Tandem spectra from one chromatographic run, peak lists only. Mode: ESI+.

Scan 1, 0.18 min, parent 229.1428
211.147 = 100
196.996 = 4
193.114 = 12
147.057 = 44
141.115 = 4
129.102 = 39
101.135 = 3

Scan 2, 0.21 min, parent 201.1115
183.091 = 97
173.066 = 6
169.012 = 19
157.063 = 2
155.088 = 4
147.157 = 8
129.066 = 100
111.100 = 29
101.097 = 4

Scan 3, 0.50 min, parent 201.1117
183.079 = 100
173.014 = 6
169.039 = 25
157.115 = 3
155.003 = 3
153.094 = 2
147.078 = 7
129.102 = 98
111.112 = 30
101.124 = 4

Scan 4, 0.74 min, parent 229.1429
211.138 = 100
197.053 = 3
193.155 = 12
147.077 = 46
141.127 = 5
129.102 = 40

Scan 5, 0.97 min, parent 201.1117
183.129 = 97
173.083 = 4
169.053 = 19
165.120 = 3
155.033 = 3
147.112 = 6
129.101 = 100
111.111 = 32

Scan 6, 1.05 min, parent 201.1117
183.087 = 100
173.062 = 4
169.045 = 18
165.196 = 2
157.098 = 2
155.066 = 3
147.111 = 7
129.101 = 99
111.116 = 30
101.129 = 4

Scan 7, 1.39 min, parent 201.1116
183.097 = 95
173.048 = 4
169.000 = 17
155.008 = 3
147.059 = 7
129.083 = 100
111.086 = 28
101.073 = 3

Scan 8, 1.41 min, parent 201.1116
183.078 = 100
173.089 = 3
169.022 = 16
157.116 = 2
155.139 = 3
153.086 = 2
147.034 = 8
129.047 = 98
111.102 = 30
101.078 = 4

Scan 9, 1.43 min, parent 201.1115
183.091 = 100
173.078 = 3
168.997 = 19
165.066 = 3
157.104 = 3
155.037 = 6
153.141 = 2
147.065 = 6
129.071 = 98
111.094 = 30
101.104 = 5

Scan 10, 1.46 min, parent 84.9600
71.085 = 89
67.061 = 100
58.998 = 54
55.019 = 37

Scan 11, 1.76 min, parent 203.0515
185.099 = 16
159.151 = 4
143.028 = 100
113.102 = 3
83.031 = 16
81.034 = 8

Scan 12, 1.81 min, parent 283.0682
265.173 = 3
246.951 = 8
244.949 = 4
240.118 = 7
239.048 = 100
224.864 = 13
223.041 = 5
219.065 = 15
217.088 = 14
214.867 = 17
165.027 = 3
152.930 = 40
141.025 = 4

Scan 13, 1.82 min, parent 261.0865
243.065 = 8
216.935 = 3
202.134 = 2
181.142 = 3
177.080 = 4
174.020 = 31
157.128 = 100
155.187 = 6
153.074 = 9
139.146 = 2
131.113 = 30
100.063 = 4

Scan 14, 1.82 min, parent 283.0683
251.139 = 3
247.079 = 5
244.937 = 4
240.086 = 4
239.094 = 100
225.030 = 10
223.049 = 8
219.269 = 15
217.187 = 18
214.929 = 8
157.123 = 5
152.999 = 37
141.034 = 4

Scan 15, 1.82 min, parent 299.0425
270.974 = 2
262.919 = 23
260.938 = 18
253.015 = 10
240.909 = 44
239.028 = 28
235.163 = 8
230.935 = 100
227.252 = 6
226.123 = 4
217.022 = 5
203.152 = 3
182.960 = 4
180.976 = 26
179.110 = 3
178.108 = 4
176.985 = 3
169.030 = 3
164.935 = 3
114.986 = 10
112.896 = 11
112.123 = 3
100.929 = 4

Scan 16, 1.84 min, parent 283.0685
265.115 = 5
253.203 = 4
251.145 = 3
246.997 = 6
244.973 = 3
240.165 = 4
239.060 = 100
225.034 = 10
223.010 = 7
219.189 = 13
218.086 = 3
217.084 = 15
214.874 = 9
165.108 = 3
152.958 = 38
140.982 = 4

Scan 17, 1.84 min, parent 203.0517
184.997 = 33
158.192 = 2
150.182 = 2
143.029 = 100
113.136 = 16
109.150 = 3

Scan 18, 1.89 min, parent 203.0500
185.127 = 61
173.157 = 5
159.881 = 11
143.079 = 100
83.029 = 25

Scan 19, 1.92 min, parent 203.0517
185.107 = 52
175.006 = 4
172.874 = 4
159.088 = 3
149.100 = 5
147.188 = 5
143.138 = 100
130.106 = 5
116.136 = 27
113.115 = 16
70.039 = 7

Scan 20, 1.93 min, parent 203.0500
186.192 = 8
185.104 = 14
184.139 = 3
174.898 = 5
172.120 = 79
159.162 = 3
157.143 = 3
143.057 = 50
133.099 = 23
126.127 = 4
116.116 = 100
115.145 = 31
82.991 = 8
71.031 = 5
70.085 = 12

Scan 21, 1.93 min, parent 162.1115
103.086 = 99
102.136 = 26
60.080 = 100

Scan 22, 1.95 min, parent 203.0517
185.157 = 14
172.105 = 100
158.134 = 54
143.067 = 11
133.084 = 38
116.154 = 57
115.136 = 22
100.119 = 5
88.075 = 27
70.081 = 8

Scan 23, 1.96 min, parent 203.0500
188.061 = 4
186.172 = 10
185.123 = 26
175.048 = 4
172.209 = 100
159.206 = 3
146.103 = 2
143.955 = 3
142.992 = 14
133.072 = 42
126.167 = 13
125.131 = 11
116.098 = 49
115.066 = 27
113.104 = 2
102.142 = 2
100.115 = 16
88.113 = 47

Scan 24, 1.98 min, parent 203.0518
186.126 = 9
185.136 = 64
172.093 = 100
167.128 = 2
158.112 = 93
143.064 = 50
133.103 = 30
116.094 = 79
115.129 = 18
112.976 = 3
83.050 = 3
72.082 = 2

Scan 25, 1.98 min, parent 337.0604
319.177 = 2
293.119 = 12
291.099 = 14
279.104 = 67
278.106 = 2
277.110 = 4
275.147 = 7
248.122 = 3
247.082 = 98
235.096 = 3
233.066 = 22
221.090 = 13
217.069 = 68
213.055 = 3
205.114 = 3
204.001 = 80
203.062 = 100
178.030 = 4
175.052 = 26
160.050 = 4
146.029 = 5
138.099 = 8
132.039 = 10

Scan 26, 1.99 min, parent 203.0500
186.122 = 19
175.104 = 3
172.098 = 100
167.177 = 3
161.092 = 6
160.165 = 2
159.067 = 7
158.106 = 66
143.998 = 7
143.119 = 50
133.166 = 39
125.065 = 16
113.076 = 7
86.105 = 3

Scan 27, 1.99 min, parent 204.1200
145.023 = 79
144.082 = 5
85.070 = 100
60.078 = 14

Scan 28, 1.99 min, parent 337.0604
319.140 = 2
293.182 = 13
291.109 = 17
280.222 = 2
279.155 = 65
278.280 = 2
277.110 = 3
275.148 = 6
248.085 = 4
247.120 = 88
235.091 = 4
233.107 = 18
221.082 = 12
217.099 = 65
205.149 = 2
204.040 = 75
203.080 = 100
190.021 = 2
189.099 = 2
178.095 = 3
175.080 = 23
160.080 = 3
146.018 = 5
138.109 = 8
132.027 = 7

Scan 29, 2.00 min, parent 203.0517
186.179 = 9
185.178 = 78
176.123 = 4
172.927 = 6
172.184 = 43
158.167 = 28
155.929 = 3
144.017 = 15
143.082 = 100
140.026 = 6
134.163 = 3
133.129 = 19
130.077 = 3
126.146 = 18
114.992 = 22
114.105 = 4
112.149 = 9
88.112 = 14

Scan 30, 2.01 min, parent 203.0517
186.146 = 8
185.065 = 33
172.176 = 42
167.181 = 3
160.158 = 2
159.165 = 5
158.175 = 31
146.194 = 4
143.015 = 100
133.059 = 4
132.105 = 4
130.061 = 7
116.110 = 28
115.138 = 7
100.068 = 19

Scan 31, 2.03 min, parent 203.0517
188.023 = 3
185.194 = 78
175.009 = 12
172.137 = 65
160.156 = 9
158.146 = 56
143.045 = 100
133.126 = 8
130.162 = 3
126.127 = 13
113.078 = 14
98.966 = 3

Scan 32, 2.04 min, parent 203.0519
188.158 = 4
186.159 = 8
185.073 = 37
172.073 = 27
165.032 = 3
160.148 = 4
159.083 = 4
155.194 = 5
149.163 = 4
143.107 = 100
137.083 = 9
130.161 = 7
126.126 = 10
115.050 = 9
113.085 = 4
100.087 = 20
80.963 = 2

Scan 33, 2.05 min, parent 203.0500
186.118 = 15
184.999 = 88
172.153 = 35
159.086 = 2
158.179 = 56
146.094 = 6
143.129 = 100
130.158 = 7
127.127 = 3
126.122 = 4
125.120 = 6
116.064 = 34
114.085 = 4
113.047 = 17
88.112 = 33
82.979 = 12

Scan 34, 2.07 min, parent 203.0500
186.146 = 11
185.135 = 19
175.042 = 12
172.049 = 59
160.002 = 5
158.923 = 8
158.084 = 27
143.045 = 100
116.145 = 29
113.071 = 12
111.125 = 2
100.139 = 20
88.120 = 19

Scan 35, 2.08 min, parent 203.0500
185.112 = 65
175.159 = 13
172.100 = 100
158.051 = 51
143.941 = 3
143.074 = 99
142.134 = 3
133.121 = 36
121.131 = 7
100.125 = 19
83.110 = 11

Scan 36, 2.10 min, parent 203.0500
185.224 = 66
175.135 = 4
173.150 = 8
172.137 = 100
158.190 = 25
157.017 = 4
146.166 = 4
145.117 = 7
143.054 = 85
126.083 = 7
100.044 = 6

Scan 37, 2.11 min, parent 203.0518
195.999 = 8
185.122 = 43
172.101 = 36
143.027 = 100
133.143 = 19
130.074 = 4
126.139 = 9
115.109 = 5

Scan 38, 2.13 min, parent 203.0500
185.936 = 11
185.105 = 93
175.027 = 13
173.216 = 9
172.125 = 57
167.062 = 4
149.932 = 5
146.186 = 3
144.174 = 6
143.140 = 100
140.185 = 4
133.162 = 38
126.125 = 8
119.129 = 5
115.107 = 10
113.067 = 13
80.910 = 5
72.077 = 7

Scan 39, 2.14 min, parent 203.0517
185.141 = 85
175.137 = 9
172.218 = 57
171.177 = 7
159.142 = 9
157.021 = 4
143.181 = 100
125.040 = 8
116.106 = 48
115.138 = 19
114.118 = 3
81.091 = 4
79.115 = 2
63.038 = 2

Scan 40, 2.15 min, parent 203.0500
186.106 = 26
185.108 = 53
177.153 = 2
174.948 = 9
172.981 = 6
172.167 = 40
165.033 = 4
158.140 = 88
156.928 = 2
147.069 = 8
144.086 = 14
143.114 = 100
126.104 = 8
119.054 = 3
116.114 = 30
115.091 = 20
113.151 = 7
88.094 = 56
82.994 = 3
71.071 = 2

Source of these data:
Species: Homo sapiens
MS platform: LTQ Orbitrap Velos (Thermo Scientific)
Study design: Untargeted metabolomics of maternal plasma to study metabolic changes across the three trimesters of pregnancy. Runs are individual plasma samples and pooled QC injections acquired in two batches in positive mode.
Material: maternal plasma
Dataset: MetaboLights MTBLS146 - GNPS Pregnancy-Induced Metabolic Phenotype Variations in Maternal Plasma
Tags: Homo sapiens
